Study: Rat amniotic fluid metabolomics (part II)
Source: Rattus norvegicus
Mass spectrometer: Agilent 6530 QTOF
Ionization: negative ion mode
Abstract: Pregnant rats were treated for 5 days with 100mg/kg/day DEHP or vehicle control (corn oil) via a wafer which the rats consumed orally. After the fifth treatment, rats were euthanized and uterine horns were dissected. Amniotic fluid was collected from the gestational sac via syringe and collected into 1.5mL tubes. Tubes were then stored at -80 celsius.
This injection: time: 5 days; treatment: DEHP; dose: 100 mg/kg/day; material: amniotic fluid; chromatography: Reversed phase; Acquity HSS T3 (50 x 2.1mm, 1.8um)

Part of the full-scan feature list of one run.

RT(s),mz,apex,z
734,272.151,2.5e3,-
734,175.958,1.0e3,-
736,190.928,2.0e3,-
741,257.819,1.0e3,-
743,219.848,1.0e3,-
745,170.944,1.1e3,-
746,178.975,1.6e3,-
747,256.955,1.1e3,-
749,131.071,2.7e3,-
749,279.088,1.4e3,-
750,130.952,1.7e3,-
750,178.972,1.4e3,-
752,238.931,9.8e2,-
754,221.842,1.0e3,-
756,232.916,1.8e3,-
760,235.925,1.4e3,-
760,239.903,1.1e3,-
764,178.974,1.7e3,-
767,713.473,1.5e3,1
769,173.118,1.8e3,-
769,146.935,9.6e2,-
770,255.822,1.2e3,-
775,178.974,1.7e3,-
777,113.989,1.0e3,-
778,219.847,1.1e3,-
779,982.990,2.8e3,-
779,149.994,1.4e3,-
780,331.156,1.3e3,1
780,331.152,1.5e3,1
780,201.113,1.2e3,-
780,215.871,1.0e3,-
782,68.996,1.4e3,-
782,269.045,1.7e3,1
782,327.051,1.4e3,-
785,269.177,1.0e3,-
785,230.955,1.2e3,-
787,221.843,1.1e3,-
788,178.975,1.8e3,-
788,144.924,1.0e3,-
789,130.949,2.4e3,-
789,257.818,1.1e3,-
790,146.940,9.8e2,-
790,209.116,1.2e3,-
790,175.959,1.1e3,-
791,255.822,1.1e3,-
791,256.952,1.0e3,-
794,248.961,2.3e3,-
794,130.951,2.1e3,-
795,188.950,9.6e2,-
796,190.934,1.6e3,-
800,304.912,2.1e3,-
800,255.821,1.1e3,-
801,269.176,1.3e3,-
801,300.903,1.1e3,-
802,223.097,3.5e3,-
803,190.928,2.0e3,-
804,230.957,1.1e3,-
806,230.955,1.1e3,-
809,178.975,1.6e3,-
811,267.849,1.0e3,-
811,381.123,1.0e3,-
812,248.960,2.1e3,-
812,217.865,1.1e3,-
812,345.146,1.1e3,-
813,256.954,1.0e3,-
814,185.118,1.1e3,-
816,146.936,1.2e3,-
817,92.928,1.1e3,-
819,255.822,1.3e3,-
820,219.848,1.1e3,-
822,134.867,2.3e3,-
822,178.974,1.7e3,-
822,265.849,1.1e3,-
824,267.848,1.1e3,-
828,239.903,1.0e3,-
828,152.981,9.4e2,-
830,238.931,1.0e3,-
832,215.870,1.2e3,-
833,219.848,1.4e3,-
833,235.926,1.3e3,-
834,207.836,1.5e3,-
835,230.953,9.7e2,-
835,130.949,2.8e3,-
838,381.122,1.0e3,-
839,257.817,1.3e3,-
839,345.149,1.0e3,-
843,313.118,1.1e3,-
845,144.926,1.0e3,-
847,372.901,1.2e3,-
848,233.082,1.3e3,-
849,238.931,1.0e3,-
850,170.870,1.1e3,-
854,389.198,4.8e3,1
854,251.128,1.2e3,-
856,265.851,1.5e3,-
856,267.030,1.1e3,-
857,152.979,1.3e3,-
859,175.959,1.2e3,-
862,170.870,9.6e2,-
863,310.930,2.5e3,-
865,145.929,1.2e3,-
866,347.187,1.5e3,-
868,232.915,2.0e3,-
869,313.119,1.4e3,-
870,221.843,1.2e3,-
871,258.170,1.1e3,-
872,280.168,2.1e3,-
872,267.848,1.1e3,-
872,329.191,2.3e3,1
872,235.925,1.5e3,-
873,361.127,2.0e3,-
874,115.040,2.7e3,-
877,225.149,2.7e3,-
878,146.937,1.4e3,-
880,219.847,1.5e3,-
882,229.874,1.1e3,-
882,230.955,1.0e3,-
882,291.124,4.9e3,1
883,255.822,1.3e3,-
884,294.885,9.9e2,-
884,178.974,1.8e3,-
887,239.903,1.1e3,-
887,232.917,1.6e3,-
887,240.921,9.7e2,-
888,221.844,1.0e3,-
889,230.955,1.2e3,-
889,201.889,9.4e2,-
890,267.848,1.1e3,-
894,254.147,1.8e3,-
896,215.129,1.3e3,-
898,146.935,1.0e3,-
904,345.171,4.8e3,1
904,134.867,2.3e3,-
905,178.972,1.4e3,-
905,173.926,9.5e2,-
906,289.106,2.4e3,-
907,187.133,1.4e3,-
907,357.092,9.5e2,-
909,251.098,1.5e3,-
910,145.930,1.3e3,-
914,136.862,1.1e3,-
916,219.845,1.4e3,-
917,199.134,1.4e3,-
917,146.937,1.1e3,-
919,221.843,1.0e3,-
920,207.103,1.4e3,-
921,323.150,5.1e3,-
921,407.103,1.2e3,-
921,219.845,1.2e3,-
921,402.010,1.1e3,-
921,413.120,1.1e3,-
922,345.131,3.1e3,1
922,278.146,2.3e3,-
922,207.101,1.6e3,-
922,335.105,1.1e3,-
922,324.153,9.7e2,-
923,251.093,4.0e3,-
924,329.140,1.4e3,-
924,233.862,9.6e2,-
925,146.935,1.2e3,-
925,217.865,1.1e3,-
926,361.127,1.0e3,-
929,313.119,1.5e3,1
929,512.269,9.5e2,-
929,173.118,1.1e3,-
930,152.979,1.3e3,-
930,238.931,1.0e3,-
930,207.931,1.6e3,-
931,300.903,1.1e3,-
932,221.844,9.5e2,-
933,249.112,2.1e3,-
934,129.935,9.7e2,-
936,256.954,1.1e3,-
936,134.865,2.4e3,-
939,134.870,1.8e3,-
939,313.119,2.5e3,1
940,235.925,1.3e3,-
940,134.891,1.2e3,-
941,117.929,9.5e2,-
941,221.845,9.8e2,-
942,178.974,1.7e3,-
942,514.284,5.1e3,1
946,134.869,2.1e3,-
946,265.851,1.8e3,-
947,279.866,1.3e3,-
947,233.860,1.0e3,-
948,365.077,3.3e3,1
948,459.059,3.2e3,1
948,162.839,2.3e3,-
948,527.047,1.4e3,1
948,637.227,4.9e3,1
948,397.088,4.8e3,1
948,160.842,2.5e3,-
948,165.019,2.2e3,-
948,387.060,2.1e3,-
948,653.192,1.6e3,-
948,465.075,1.4e3,1
948,675.173,1.4e3,-
948,221.843,1.3e3,-
948,449.030,1.2e3,-
949,407.044,1.9e3,1
949,659.208,1.8e3,1
949,381.043,1.7e3,-
949,164.836,1.2e3,-
949,219.847,1.8e3,-
949,367.074,1.2e3,-
949,170.870,1.2e3,-
949,230.956,1.1e3,-
949,113.095,9.9e2,-
950,217.866,1.2e3,-
951,267.848,1.3e3,-
951,201.889,1.0e3,-
951,224.063,9.7e2,-
952,310.163,1.8e3,-
952,278.153,1.0e3,-
953,331.155,3.4e3,-
953,512.269,2.0e3,-
953,293.140,1.5e3,-
953,117.929,9.3e2,-
956,134.866,1.9e3,-
957,146.937,1.3e3,-
957,134.891,1.2e3,-
958,235.925,1.5e3,-
958,221.843,9.5e2,-
960,201.150,1.0e3,-
964,129.974,1.1e3,-
965,178.972,1.5e3,-
966,230.956,1.0e3,-
969,257.819,1.7e3,-
970,173.926,1.2e3,-
970,136.862,1.1e3,-
971,304.213,3.2e3,1
971,290.196,1.2e3,-
971,372.900,1.4e3,-
971,233.863,1.1e3,-
971,280.167,1.0e3,-
972,255.822,1.5e3,-
972,146.937,1.4e3,-
972,201.888,9.5e2,-
973,300.903,1.2e3,-
974,267.160,1.6e3,-
975,178.969,1.2e3,-
975,170.870,1.2e3,-
976,134.890,1.4e3,-
976,134.865,2.0e3,-
977,279.869,9.8e2,-
978,207.933,1.3e3,-
978,211.917,1.0e3,-
978,238.931,1.0e3,-
979,166.924,2.0e3,-
981,238.930,9.3e2,-
982,267.114,1.1e3,-
982,233.861,9.3e2,-
983,239.903,1.1e3,-
983,187.134,1.0e3,-
985,178.974,1.4e3,-
986,316.947,9.5e2,-
987,230.955,1.2e3,-
991,265.851,1.6e3,-
993,170.943,9.3e2,-
993,178.973,1.5e3,-
995,267.115,2.2e3,1
997,233.863,1.2e3,-
998,201.149,1.1e3,-
999,372.901,1.4e3,-
1000,207.932,1.6e3,-
1002,235.924,1.3e3,-
1004,178.970,1.4e3,-
1004,224.064,1.0e3,-
1004,178.974,1.3e3,-
1004,233.863,1.1e3,-
1008,269.841,9.3e2,-
1008,146.939,1.3e3,-
1010,146.936,1.2e3,-
1010,239.903,1.0e3,-
1011,447.212,1.0e3,-
1012,224.062,1.3e3,-
1013,230.955,1.0e3,-
1013,221.843,1.2e3,-
1014,300.902,1.1e3,-
1015,219.847,1.8e3,-
1015,136.862,9.9e2,-
1016,207.930,1.2e3,-
1017,239.128,2.6e3,-
1018,178.969,1.1e3,-
1020,201.149,1.4e3,-
1022,230.957,1.0e3,-
1023,982.991,1.5e3,-
1023,170.943,9.7e2,-
1024,101.936,1.3e3,-
1024,170.871,9.9e2,-
1025,281.863,9.9e2,-
1026,207.929,1.5e3,-
1026,146.935,1.1e3,-
1027,233.861,1.2e3,-
1027,201.149,1.0e3,-
1028,211.917,9.7e2,-
1029,180.973,4.2e3,-
1029,230.954,1.0e3,-
1030,201.889,1.1e3,-
1030,154.981,1.1e3,-
1030,173.929,1.0e3,-
1032,347.187,1.4e3,1
1032,180.899,9.6e2,-
1033,528.294,1.8e3,-
1033,255.079,2.4e3,-
1036,207.932,1.4e3,-
1036,207.836,1.9e3,-
1037,233.864,1.3e3,-
1038,316.946,9.4e2,-
1039,221.843,1.4e3,-
1040,279.869,1.2e3,-
1040,377.158,1.5e3,-
1040,420.250,1.4e3,1
1040,230.957,1.3e3,-
1041,249.149,1.2e3,-
1042,300.902,1.3e3,-
1042,178.970,1.3e3,-
1042,281.862,9.6e2,-
1042,194.081,1.7e3,-
1044,378.917,1.6e3,-
1046,233.861,1.1e3,-
1048,281.863,9.4e2,-
1049,215.869,1.8e3,-
1049,368.887,9.6e2,-
1050,219.847,1.6e3,-
1052,154.983,1.1e3,-
1052,136.862,9.4e2,-
1052,541.337,1.6e3,1
1052,225.064,9.2e2,-
1053,233.864,1.2e3,-
1053,531.308,1.1e3,-
1053,238.931,1.1e3,-
1053,224.061,1.0e3,-
1053,179.041,9.5e2,-
1055,134.891,1.6e3,-
1056,230.954,1.0e3,-
1057,152.979,1.4e3,-
1057,146.936,1.3e3,-
1062,361.162,1.5e3,-
1062,187.874,1.1e3,-
1062,136.893,9.3e2,-
1062,233.861,1.2e3,-
1063,219.847,1.6e3,-
1064,134.865,2.6e3,-
1064,267.850,1.1e3,-
1064,235.925,1.0e3,-
1065,224.063,1.2e3,-
1065,230.955,1.2e3,-
1071,291.125,1.2e3,-
1071,178.970,1.2e3,-
1071,280.620,1.1e3,-
1073,221.946,3.3e3,-
1073,154.985,1.2e3,-
1073,113.989,1.0e3,-
1074,267.848,1.1e3,-
1075,239.903,1.1e3,-
1076,136.862,1.0e3,-
1076,293.174,1.8e3,-
1078,215.164,1.6e3,-
1078,235.924,1.1e3,-
1079,300.902,1.2e3,-
1079,243.160,1.0e3,-
1079,134.865,2.0e3,-
1079,525.343,1.7e3,1
1079,187.873,1.1e3,-
1080,515.316,1.1e3,-
1081,207.931,1.4e3,-
1081,178.966,1.0e3,-
1082,281.863,1.2e3,-
1083,309.172,9.5e2,-
1084,279.864,1.1e3,-
1085,178.970,1.0e3,-
1085,180.900,9.7e2,-
1086,154.975,1.0e3,-
1087,134.891,1.8e3,-
1088,238.931,1.2e3,-
1090,136.894,9.9e2,-
1090,207.934,1.3e3,-
1091,265.852,1.7e3,-
1091,154.989,1.0e3,-
1091,257.819,1.7e3,-
1092,134.892,2.0e3,-
1092,173.926,1.5e3,-
1092,267.849,1.2e3,-
1092,125.873,9.9e2,-
1093,269.840,1.2e3,-
1093,205.840,2.3e3,-
1093,255.822,1.6e3,-
1093,300.902,1.4e3,-
1093,217.866,1.3e3,-
1093,211.919,9.3e2,-
1094,541.338,4.2e3,1
1094,207.931,1.4e3,-
1094,531.309,2.5e3,1
1094,178.972,1.2e3,-
1098,660.167,2.9e3,1
1098,219.848,1.8e3,-
1098,207.932,1.2e3,-
1100,265.852,1.6e3,-
